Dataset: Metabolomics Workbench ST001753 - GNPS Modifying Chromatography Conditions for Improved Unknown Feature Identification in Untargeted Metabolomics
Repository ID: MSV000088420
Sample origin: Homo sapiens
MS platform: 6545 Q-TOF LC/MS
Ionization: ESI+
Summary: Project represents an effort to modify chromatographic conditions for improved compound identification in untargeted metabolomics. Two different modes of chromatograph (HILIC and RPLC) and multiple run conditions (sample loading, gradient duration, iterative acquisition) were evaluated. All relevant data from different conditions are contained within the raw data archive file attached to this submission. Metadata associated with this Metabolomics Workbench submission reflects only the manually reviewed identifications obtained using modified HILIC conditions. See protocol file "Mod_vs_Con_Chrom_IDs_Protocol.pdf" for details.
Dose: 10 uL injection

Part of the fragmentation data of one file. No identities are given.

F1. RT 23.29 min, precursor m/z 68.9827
peak_list <- data.frame(mz = c(41.002, 42.034, 42.055, 52.940),
  intensity = c(3, 100, 6, 31))

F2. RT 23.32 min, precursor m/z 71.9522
peak_list <- data.frame(mz = c(40.157, 40.401, 42.034, 43.954, 44.013, 44.050, 45.241, 55.053, 55.934, 55.956, 56.049, 57.058, 71.952),
  intensity = c(3, 2, 14, 12, 5, 27, 4, 5, 28, 6, 9, 20, 100))

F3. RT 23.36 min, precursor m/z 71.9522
peak_list <- data.frame(mz = c(40.030, 42.035, 44.050, 44.107, 55.055, 55.935, 55.957, 56.049, 56.398, 57.058, 71.952),
  intensity = c(1, 16, 56, 3, 10, 20, 4, 22, 2, 16, 100))

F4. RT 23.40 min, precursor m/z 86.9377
peak_list <- data.frame(mz = c(40.970, 42.966, 53.939, 55.934, 56.941, 58.061, 69.934, 70.942),
  intensity = c(59, 35, 29, 8, 11, 11, 100, 76))

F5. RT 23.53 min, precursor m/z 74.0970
peak_list <- data.frame(mz = c(42.035, 44.049, 44.114, 46.065, 46.509, 49.989, 55.934, 56.935, 57.933, 59.037, 74.097),
  intensity = c(23, 37, 3, 100, 18, 11, 13, 80, 10, 15, 59))

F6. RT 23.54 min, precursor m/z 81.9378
peak_list <- data.frame(mz = c(62.963, 67.043, 67.073),
  intensity = c(21, 100, 4))

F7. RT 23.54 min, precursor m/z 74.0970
peak_list <- data.frame(mz = c(42.033, 44.050, 45.059, 46.029, 46.066, 56.935, 57.933, 74.097),
  intensity = c(3, 39, 5, 5, 100, 41, 2, 39))

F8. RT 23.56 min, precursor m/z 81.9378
peak_list <- data.frame(mz = c(41.040, 42.042, 55.934, 56.022, 56.964, 67.032, 80.055),
  intensity = c(94, 87, 24, 80, 75, 48, 100))

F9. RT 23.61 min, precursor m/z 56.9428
peak_list <- data.frame(mz = c(42.033, 56.942),
  intensity = c(5, 100))

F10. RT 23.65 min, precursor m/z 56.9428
peak_list <- data.frame(mz = c(42.034, 56.942),
  intensity = c(3, 100))

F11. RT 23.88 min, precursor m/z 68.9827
peak_list <- data.frame(mz = c(41.039, 42.034, 42.048, 52.941, 55.934, 55.962),
  intensity = c(100, 40, 5, 8, 45, 3))

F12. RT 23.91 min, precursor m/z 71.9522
peak_list <- data.frame(mz = c(40.136, 41.366, 42.034, 44.050, 55.055, 55.935, 55.958, 56.049, 56.080, 57.057, 71.952),
  intensity = c(1, 1, 23, 32, 17, 24, 27, 20, 1, 9, 100))

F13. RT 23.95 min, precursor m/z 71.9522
peak_list <- data.frame(mz = c(40.125, 42.035, 43.043, 44.050, 44.218, 44.334, 55.017, 55.054, 55.933, 55.957, 56.050, 57.058, 71.952),
  intensity = c(1, 7, 5, 35, 2, 2, 4, 5, 5, 13, 10, 8, 100))

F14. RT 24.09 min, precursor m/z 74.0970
peak_list <- data.frame(mz = c(41.959, 43.018, 44.050, 45.058, 46.065, 46.092, 46.321, 49.987, 56.049, 56.935, 74.095),
  intensity = c(7, 27, 23, 19, 100, 4, 3, 75, 21, 37, 17))

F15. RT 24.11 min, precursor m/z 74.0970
peak_list <- data.frame(mz = c(42.034, 44.050, 46.065, 46.135, 46.191, 46.653, 49.986, 56.935, 57.934, 74.096),
  intensity = c(53, 100, 91, 3, 4, 6, 3, 82, 12, 33))

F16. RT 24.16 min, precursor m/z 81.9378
peak_list <- data.frame(mz = c(40.987, 51.022, 53.037, 54.947, 80.048),
  intensity = c(51, 56, 32, 100, 18))

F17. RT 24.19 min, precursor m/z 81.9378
peak_list <- data.frame(mz = c(41.060, 49.945),
  intensity = c(44, 100))

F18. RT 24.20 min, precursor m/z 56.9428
peak_list <- data.frame(mz = c(41.026, 42.035, 56.943),
  intensity = c(4, 3, 100))

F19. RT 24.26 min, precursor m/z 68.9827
peak_list <- data.frame(mz = c(40.019, 40.495, 40.523, 41.038, 42.035, 54.936, 55.934, 65.965),
  intensity = c(53, 100, 3, 33, 95, 16, 33, 44))

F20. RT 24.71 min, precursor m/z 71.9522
peak_list <- data.frame(mz = c(42.035, 44.050, 53.039, 55.054, 55.077, 55.935, 55.958, 56.050, 57.057, 71.952),
  intensity = c(5, 23, 9, 18, 1, 28, 5, 7, 10, 100))

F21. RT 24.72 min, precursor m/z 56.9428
peak_list <- data.frame(mz = c(55.935, 56.012, 56.050, 56.079, 56.942, 56.965, 57.053),
  intensity = c(100, 1, 22, 1, 37, 12, 3))

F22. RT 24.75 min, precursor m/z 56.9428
peak_list <- data.frame(mz = c(40.031, 41.038, 56.942),
  intensity = c(7, 3, 100))

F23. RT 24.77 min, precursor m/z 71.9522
peak_list <- data.frame(mz = c(40.061, 40.987, 42.033, 43.952, 44.050, 53.040, 53.055, 55.054, 55.433, 55.935, 55.958, 56.050, 57.057, 57.084, 71.952),
  intensity = c(1, 1, 6, 4, 31, 8, 1, 19, 1, 25, 2, 15, 31, 1, 100))

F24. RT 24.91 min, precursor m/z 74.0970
peak_list <- data.frame(mz = c(42.035, 44.050, 44.073, 46.066, 46.227, 46.508, 49.988, 56.935),
  intensity = c(13, 95, 2, 100, 4, 13, 39, 88))

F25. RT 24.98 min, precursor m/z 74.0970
peak_list <- data.frame(mz = c(42.034, 44.051, 44.075, 46.065, 49.988, 56.935, 57.033, 59.037, 71.939, 74.097),
  intensity = c(4, 46, 2, 77, 64, 51, 9, 9, 8, 100))

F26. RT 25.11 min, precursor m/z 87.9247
peak_list <- data.frame(mz = c(41.038, 42.035, 42.967, 43.017, 43.056, 44.051, 46.064, 46.988, 53.939, 55.934, 55.957, 56.966, 57.942, 59.928, 60.050, 60.082, 60.987, 61.018, 69.933, 70.941, 71.930, 72.936),
  intensity = c(14, 47, 5, 19, 24, 61, 22, 100, 11, 27, 24, 15, 45, 22, 4, 36, 43, 3, 34, 46, 33, 9))

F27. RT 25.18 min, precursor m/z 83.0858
peak_list <- data.frame(mz = c(53.939, 54.947, 55.055, 55.935),
  intensity = c(34, 34, 100, 13))

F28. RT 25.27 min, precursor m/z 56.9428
peak_list <- data.frame(mz = c(41.038, 42.034, 56.942),
  intensity = c(2, 12, 100))

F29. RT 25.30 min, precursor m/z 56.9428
peak_list <- data.frame(mz = c(54.938, 56.942),
  intensity = c(6, 100))

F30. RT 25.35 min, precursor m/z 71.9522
peak_list <- data.frame(mz = c(42.034, 43.454, 44.050, 53.039, 55.055, 55.935, 55.957, 56.049, 56.964, 57.058, 70.064, 71.952),
  intensity = c(18, 13, 54, 15, 28, 80, 8, 5, 17, 80, 8, 100))

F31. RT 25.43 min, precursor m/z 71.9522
peak_list <- data.frame(mz = c(40.107, 44.050, 55.054, 55.934, 56.050, 56.105, 56.240, 56.473, 56.963, 57.058, 71.952),
  intensity = c(4, 52, 10, 56, 36, 2, 1, 2, 3, 36, 100))

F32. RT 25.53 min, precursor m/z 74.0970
peak_list <- data.frame(mz = c(44.050, 46.066, 49.987, 56.936, 74.097),
  intensity = c(5, 100, 10, 21, 41))

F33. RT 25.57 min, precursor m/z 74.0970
peak_list <- data.frame(mz = c(41.038, 42.032, 46.030, 46.036, 46.065, 49.989, 56.937, 57.933, 60.974, 74.095),
  intensity = c(9, 8, 9, 11, 100, 6, 37, 26, 11, 27))

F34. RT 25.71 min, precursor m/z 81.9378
peak_list <- data.frame(mz = c(41.040, 42.042, 53.038, 54.041, 65.040, 65.072, 66.045, 77.039, 79.054, 80.056),
  intensity = c(100, 32, 66, 43, 54, 3, 16, 29, 71, 18))

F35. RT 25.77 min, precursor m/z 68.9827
peak_list <- data.frame(mz = c(41.025, 41.038, 42.034, 49.988),
  intensity = c(100, 84, 80, 25))

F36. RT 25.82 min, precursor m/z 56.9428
peak_list <- data.frame(mz = c(55.935, 56.049, 56.942, 56.965),
  intensity = c(100, 10, 25, 13))

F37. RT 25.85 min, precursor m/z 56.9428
peak_list <- data.frame(mz = c(41.027, 56.943),
  intensity = c(3, 100))

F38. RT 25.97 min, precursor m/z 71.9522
peak_list <- data.frame(mz = c(40.454, 43.952, 44.050, 44.531, 55.055, 55.371, 55.934, 55.956, 55.997, 56.049, 71.952),
  intensity = c(2, 6, 63, 3, 6, 2, 14, 13, 3, 6, 100))

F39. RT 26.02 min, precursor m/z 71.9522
peak_list <- data.frame(mz = c(42.034, 44.013, 44.050, 44.380, 53.939, 55.055, 55.935, 55.958, 56.353, 57.058, 71.952),
  intensity = c(32, 8, 65, 3, 9, 42, 22, 19, 3, 46, 100))

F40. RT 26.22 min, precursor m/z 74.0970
peak_list <- data.frame(mz = c(42.036, 46.066, 49.988, 50.319, 55.934, 56.051, 56.935, 74.097),
  intensity = c(13, 100, 21, 3, 6, 14, 11, 53))
